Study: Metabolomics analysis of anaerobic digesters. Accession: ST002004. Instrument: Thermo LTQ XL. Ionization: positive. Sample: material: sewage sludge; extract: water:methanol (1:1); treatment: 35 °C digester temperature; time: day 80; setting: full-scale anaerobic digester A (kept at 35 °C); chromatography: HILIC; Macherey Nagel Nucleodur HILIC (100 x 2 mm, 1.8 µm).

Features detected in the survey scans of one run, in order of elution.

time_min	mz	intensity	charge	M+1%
11.53	451.615	1.4e4	-	-
11.53	435.250	1.3e4	-	-
11.53	414.078	1.3e4	-	-
11.53	308.933	1.3e4	-	-
11.54	332.074	2.9e4	-	-
11.54	510.057	2.3e4	-	-
11.54	64.018	1.2e4	-	-
11.56	593.201	1.6e5	-	-
11.56	419.276	3.3e4	-	-
11.56	615.184	3.2e4	-	-
11.56	491.608	2.5e4	-	-
11.56	371.080	2.3e4	-	-
11.56	269.101	1.1e4	-	-
11.57	82.945	2.9e4	-	-
11.57	104.977	2.5e4	-	-
11.57	382.949	2.1e4	-	-
11.57	64.008	1.7e4	-	-
11.59	122.964	7.9e4	-	-
11.59	326.067	6.1e4	-	-
11.59	260.928	3.1e4	-	-
11.59	443.629	1.9e4	2	56
11.59	158.912	1.3e4	-	-
11.59	362.026	1.3e4	-	-
11.60	406.073	5.2e4	-	-
11.60	212.087	2.8e4	-	-
11.60	214.084	1.1e4	-	-
11.60	459.634	1.0e4	-	-
11.62	325.073	9.7e4	-	-
11.62	82.026	5.1e4	-	-
11.62	308.106	2.2e4	-	-
11.62	480.617	1.1e4	-	-
11.64	105.007	1.9e4	-	-
11.64	144.927	1.9e4	-	-
11.64	530.981	1.5e4	-	-
11.64	472.114	1.3e4	-	-
11.66	331.081	3.3e4	-	-
11.69	346.052	9.3e4	-	-
11.69	611.173	1.6e4	-	-
11.69	262.925	1.6e4	-	-
11.70	285.976	3.1e4	-	-
11.70	386.073	1.8e4	-	-
11.72	80.993	2.0e4	-	-
11.72	452.636	1.9e4	-	-
11.73	136.940	3.8e5	-	-
11.73	300.946	6.8e4	-	-
11.73	308.933	1.6e4	-	-
11.75	120.964	2.7e4	-	-
11.75	121.969	2.4e4	-	-
11.75	101.071	2.1e4	-	-
11.76	180.987	6.3e4	-	-
11.76	242.962	2.0e4	-	-
11.78	218.943	1.3e5	-	-
11.78	96.921	5.0e4	-	-
11.78	308.089	3.1e4	-	-
11.78	286.106	2.9e4	-	-
11.78	288.117	2.3e4	-	-
11.78	78.955	1.8e4	-	-
11.79	82.026	4.6e4	-	-
11.79	366.054	4.1e4	-	-
11.79	165.109	3.3e4	-	-
11.79	114.091	1.8e4	-	-
11.79	153.063	1.1e4	-	-
11.79	146.093	8.2e3	-	-
11.81	204.967	3.9e4	-	-
11.81	330.061	1.2e4	-	-
11.82	220.941	1.8e4	-	-
11.82	442.961	1.1e4	-	-
11.84	105.042	2.6e5	-	-
11.84	324.063	1.6e4	-	-
11.84	508.332	1.2e4	-	-
11.84	508.990	9.9e3	-	-
11.85	326.067	6.8e4	-	-
11.85	268.097	3.2e4	-	-
11.85	239.043	2.9e4	-	-
11.85	77.071	1.8e4	-	-
11.85	388.037	1.7e4	-	-
11.85	222.152	1.4e4	-	-
11.85	197.075	9.6e3	-	-
11.86	217.061	1.1e5	-	-
11.86	212.106	3.1e4	-	-
11.86	219.017	2.7e4	-	-
11.86	186.998	2.6e4	-	-
11.86	122.945	2.1e4	-	-
11.86	104.977	1.0e4	-	-
11.86	283.070	9.6e3	-	-
11.88	76.075	1.2e4	-	-
11.88	214.084	1.0e4	-	-
11.89	233.035	3.4e4	-	-
11.89	112.896	2.2e4	-	-
11.89	524.306	9.1e3	-	-
11.91	195.079	2.8e5	1	6
11.91	255.017	1.5e4	-	-
11.92	331.081	2.4e4	-	-
11.92	268.103	2.2e4	-	-
11.94	186.992	2.1e4	-	-
11.94	201.026	1.5e4	-	-
11.94	375.250	1.5e4	-	-
11.95	360.958	3.4e4	-	-
11.95	101.071	1.9e4	-	-
11.95	384.025	1.2e4	-	-
11.95	480.279	8.7e3	-	-
11.97	347.031	1.0e4	-	-
11.98	82.026	3.3e4	-	-
11.98	311.095	1.2e4	-	-
11.98	316.920	9.1e3	-	-
12.00	64.015	5.2e4	-	-
12.00	286.122	3.6e4	-	-
12.00	286.106	2.8e4	-	-
12.00	308.087	2.8e4	-	-
12.00	77.071	1.4e4	-	-
12.03	286.106	3.0e4	-	-
12.03	611.355	1.7e4	-	-
12.03	277.062	1.5e4	-	-
12.04	341.023	9.0e3	-	-
12.06	96.921	4.5e4	-	-
12.06	98.918	1.9e4	-	-
12.07	62.981	1.6e4	-	-
12.09	256.974	7.9e3	-	-
12.10	180.987	5.7e4	-	-
12.10	286.100	1.7e4	-	-
12.10	158.912	1.0e4	-	-
12.11	64.017	1.9e4	-	-
12.11	265.112	1.4e4	-	-
12.11	153.063	1.0e4	-	-
12.13	76.075	1.2e4	-	-
12.13	222.152	1.1e4	-	-
12.14	286.128	1.8e4	-	-
12.16	288.119	1.6e4	-	-
12.17	81.988	6.7e4	-	-
12.17	308.102	2.7e4	-	-
12.17	164.112	2.5e4	-	-
12.17	112.895	2.1e4	-	-
12.17	308.105	1.9e4	-	-
12.17	324.061	1.2e4	-	-
12.19	123.091	9.8e4	-	-
12.19	165.109	5.3e4	-	-
12.19	80.947	3.9e4	-	-
12.19	138.938	3.9e4	-	-
12.19	82.026	3.2e4	-	-
12.19	64.008	1.0e4	-	-
12.20	82.026	2.5e4	-	-
12.20	368.051	1.4e4	-	-
12.22	286.106	3.6e4	-	-
12.22	65.013	9.1e3	-	-
12.23	327.070	1.2e4	-	-
12.23	458.348	1.0e4	-	-
12.25	308.089	2.6e4	-	-
12.25	288.117	2.5e4	-	-
12.25	459.635	1.4e4	-	-
12.26	180.987	4.1e4	-	-
12.26	601.189	2.0e4	-	-
12.26	146.094	1.7e4	-	-
12.28	96.921	4.1e4	-	-
12.28	593.704	1.4e4	-	-
12.28	375.251	1.2e4	-	-
12.28	426.987	1.0e4	-	-
12.29	268.097	4.0e4	-	-
12.29	594.204	3.1e4	-	-
12.29	451.149	3.0e4	-	-
12.29	140.068	9.6e3	-	-
12.31	64.017	3.3e4	-	-
12.31	451.150	2.3e4	-	-
12.31	286.128	1.3e4	-	-
12.31	601.691	9.2e3	-	-
12.31	471.354	9.0e3	-	-
12.32	80.948	3.1e4	-	-
12.32	114.892	1.0e4	-	-
12.32	215.125	8.6e3	-	-
12.34	105.996	2.3e4	-	-
12.34	311.095	1.4e4	-	-
12.34	160.901	8.9e3	-	-
12.35	609.175	7.0e4	-	-
12.35	326.068	6.6e4	-	-
12.35	451.648	1.7e4	-	-
12.35	62.981	1.1e4	-	-
12.35	268.083	1.0e4	-	-
12.35	508.331	8.4e3	-	-
12.37	344.167	2.8e5	-	-
12.37	268.103	2.4e4	-	-
12.37	459.137	1.9e4	-	-
12.37	697.522	1.9e4	-	-
12.37	222.152	1.7e4	-	-
12.37	220.941	1.4e4	-	-
12.37	151.096	8.7e3	-	-
12.38	121.974	1.4e4	-	-
12.38	217.104	1.3e4	-	-
12.38	106.971	1.2e4	-	-
12.39	402.047	1.0e4	-	-
12.41	165.109	6.3e4	-	-
12.41	286.120	4.3e4	-	-
12.41	164.106	1.8e4	-	-
12.42	450.649	6.1e4	-	-
12.42	98.919	2.0e4	-	-
12.42	610.178	1.4e4	-	-
12.44	346.163	2.2e4	-	-
12.44	524.306	1.5e4	-	-
12.44	150.094	1.3e4	-	-
12.45	96.921	4.9e4	-	-
12.45	382.028	2.8e4	-	-
12.45	384.025	1.1e4	-	-
12.47	458.636	5.1e4	-	-
12.47	594.205	2.3e4	-	-
12.47	391.284	1.2e4	-	-
12.47	305.157	9.6e3	-	-
12.47	242.087	9.3e3	-	-
12.48	118.086	2.6e4	-	-
12.48	117.113	1.3e4	-	-
12.48	428.054	1.2e4	-	-
12.50	198.185	2.6e4	-	-
12.50	277.061	1.2e4	-	-
12.51	180.978	9.2e4	-	-
12.51	601.690	1.5e4	-	-
12.53	268.103	2.5e4	-	-
12.54	146.094	1.4e4	-	-
12.54	243.287	1.0e4	-	-
12.54	144.927	1.0e4	-	-
12.56	165.109	6.6e4	-	-
12.56	286.106	3.3e4	-	-
12.56	104.990	2.3e4	-	-
12.56	214.084	1.4e4	-	-
12.56	78.955	1.3e4	-	-
12.57	206.046	1.1e4	-	-
12.59	114.893	8.8e3	-	-
12.60	178.125	4.6e4	-	-
12.60	345.170	2.8e4	-	-
12.60	268.083	1.1e4	-	-
12.62	326.067	7.1e4	-	-
12.62	338.967	9.8e3	-	-
12.62	270.094	9.2e3	-	-
12.63	165.109	6.1e4	-	-
12.63	308.102	3.0e4	-	-
12.63	164.114	2.1e4	-	-
12.63	286.100	1.5e4	-	-
12.63	370.295	1.1e4	-	-
12.66	289.113	2.2e4	-	-
12.66	158.912	1.2e4	-	-
12.66	286.254	9.6e3	-	-
12.66	164.049	7.7e3	-	-
12.68	65.019	3.8e4	-	-
12.69	98.918	1.5e4	-	-
12.69	398.002	1.2e4	-	-
12.69	151.096	1.1e4	-	-
12.69	261.131	1.0e4	-	-
12.69	158.986	1.0e4	-	-
12.69	267.171	8.3e3	-	-
12.69	166.114	7.7e3	-	-
12.72	508.331	1.2e4	-	-
12.73	288.110	1.6e5	-	-
12.73	325.073	9.4e4	-	-
12.73	449.216	3.1e4	-	-
12.73	362.025	1.4e4	-	-
12.73	240.015	1.3e4	-	-
12.73	59.061	1.1e4	-	-
12.73	234.917	9.6e3	-	-
12.73	194.644	9.0e3	-	-
12.73	193.144	7.9e3	-	-
12.75	136.940	3.6e5	-	-
12.75	112.895	3.1e4	-	-
12.75	220.941	7.7e3	-	-
12.76	375.251	1.0e4	-	-
12.78	326.066	6.3e4	-	-
12.78	81.987	5.9e4	-	-
12.78	64.015	2.6e4	-	-
12.78	204.141	2.5e4	-	-
12.79	308.088	1.5e4	-	-
12.79	324.076	1.5e4	-	-
12.79	114.091	1.3e4	-	-
12.79	288.120	1.1e4	-	-
12.81	480.279	7.9e3	-	-
12.82	594.205	1.5e4	-	-
12.82	150.094	1.2e4	-	-
12.82	114.892	9.4e3	-	-
12.84	170.128	4.3e4	-	-
12.84	274.274	1.1e4	-	-
12.85	82.026	2.2e4	-	-
12.85	391.283	1.3e4	-	-
12.87	178.125	4.5e4	-	-
12.87	66.149	1.2e4	-	-
12.87	402.047	1.2e4	-	-
12.87	595.197	1.1e4	-	-
12.87	610.179	9.7e3	-	-
12.88	287.117	2.8e5	-	-
12.88	419.276	3.4e4	-	-
12.88	286.101	1.4e4	-	-
12.88	595.380	8.9e3	-	-
12.91	123.091	2.5e5	-	-
12.91	286.129	1.6e4	-	-
12.91	546.399	1.5e4	-	-
12.93	165.109	1.0e5	-	-
12.93	286.121	4.8e4	-	-
12.93	286.108	4.1e4	-	-
12.93	79.990	2.5e4	-	-
12.93	324.062	1.5e4	-	-
12.93	289.113	1.3e4	-	-
12.93	60.045	1.0e4	-	-
12.93	406.063	8.4e3	-	-
12.94	325.072	6.6e4	-	-
12.94	451.151	1.5e4	-	-
12.96	370.295	1.3e4	-	-
12.99	567.328	3.9e4	-	-
12.99	146.094	1.6e4	-	-
12.99	277.062	9.0e3	-	-
12.99	146.099	7.9e3	-	-
12.99	193.141	7.6e3	-	-
13.00	326.067	5.9e4	-	-
13.00	176.139	3.8e4	-	-
13.00	268.103	2.5e4	-	-
13.00	122.964	2.4e4	-	-
13.00	310.099	1.3e4	-	-
13.00	243.287	1.2e4	-	-
13.00	414.321	1.1e4	-	-
13.00	158.984	9.6e3	-	-
13.00	384.025	9.4e3	-	-
13.00	590.426	8.6e3	-	-
13.03	122.945	7.9e3	-	-
13.04	325.073	8.2e4	-	-
13.04	268.097	3.6e4	-	-
13.04	212.087	2.9e4	-	-
13.04	207.159	1.1e4	-	-
13.04	61.047	1.0e4	-	-
13.04	305.156	9.4e3	-	-
13.06	165.109	1.1e5	-	-
13.06	81.988	7.0e4	-	-
13.06	112.895	2.5e4	-	-
13.06	398.002	1.2e4	-	-
13.06	240.015	9.9e3	-	-
13.07	326.067	5.6e4	-	-
13.07	178.125	4.5e4	-	-
13.07	463.302	3.4e4	-	-
13.07	288.117	2.8e4	-	-
13.07	375.251	1.2e4	-	-
13.07	594.201	9.0e3	-	-
13.09	171.149	5.6e4	-	-
13.09	289.113	1.4e4	-	-
13.09	402.047	1.2e4	-	-
13.09	267.172	1.0e4	-	-
13.09	158.984	9.4e3	-	-
13.10	325.073	6.3e4	-	-
13.10	179.035	1.2e4	-	-
13.10	286.129	1.2e4	-	-
13.12	464.307	1.1e4	-	-
13.13	286.121	3.7e4	-	-
13.15	551.354	2.0e4	-	-
13.15	420.280	1.1e4	-	-
13.15	268.094	1.1e4	-	-
13.15	164.140	8.7e3	-	-
13.16	164.115	3.5e4	-	-
13.16	324.062	9.9e3	-	-
13.16	98.975	8.6e3	-	-
13.18	297.991	1.6e4	-	-
13.18	164.101	1.4e4	-	-
13.18	164.117	1.2e4	-	-
13.19	114.091	1.5e4	-	-
13.19	284.085	1.3e4	-	-
13.19	300.946	8.9e3	-	-
13.19	60.057	8.7e3	-	-
13.19	158.912	8.5e3	-	-
13.21	123.091	3.3e5	-	-
13.21	83.060	9.2e3	-	-
13.22	82.026	1.5e4	-	-
13.22	414.321	1.3e4	-	-
13.22	80.948	1.3e4	-	-
13.22	114.893	1.1e4	-	-
13.22	193.143	1.1e4	-	-
13.22	274.274	9.3e3	-	-
13.24	268.104	2.1e4	-	-
13.25	179.035	1.0e4	-	-
13.27	104.107	3.0e4	-	-
13.27	261.130	1.4e4	-	-
13.27	324.063	8.1e3	-	-
13.28	286.127	1.3e4	-	-
13.28	286.099	1.2e4	-	-
13.30	165.109	1.3e5	-	-
13.30	364.091	3.3e4	-	-
13.30	286.123	2.0e4	-	-
13.30	237.979	1.3e4	-	-
13.31	59.061	2.5e4	-	-
13.31	204.141	1.7e4	-	-
13.33	104.107	3.2e4	-	-
13.33	158.986	9.3e3	-	-
13.33	346.163	8.3e3	-	-
13.33	398.002	7.5e3	-	-
13.34	217.104	1.2e4	-	-
13.34	324.076	1.2e4	-	-
13.34	98.919	1.1e4	-	-
13.36	123.091	3.4e5	-	-
13.36	325.073	5.7e4	-	-
13.36	268.099	2.0e4	-	-
13.36	270.093	8.6e3	-	-
13.39	101.071	4.7e4	-	-
13.39	65.019	2.2e4	-	-
13.40	268.097	3.4e4	-	-
13.40	166.115	1.2e4	-	-
13.42	118.086	4.7e4	-	-
13.42	234.917	9.4e3	-	-
13.42	193.145	9.3e3	-	-
13.42	155.154	8.2e3	-	-
13.42	64.017	7.6e3	-	-
13.45	112.895	3.0e4	-	-
13.46	206.046	8.7e3	-	-
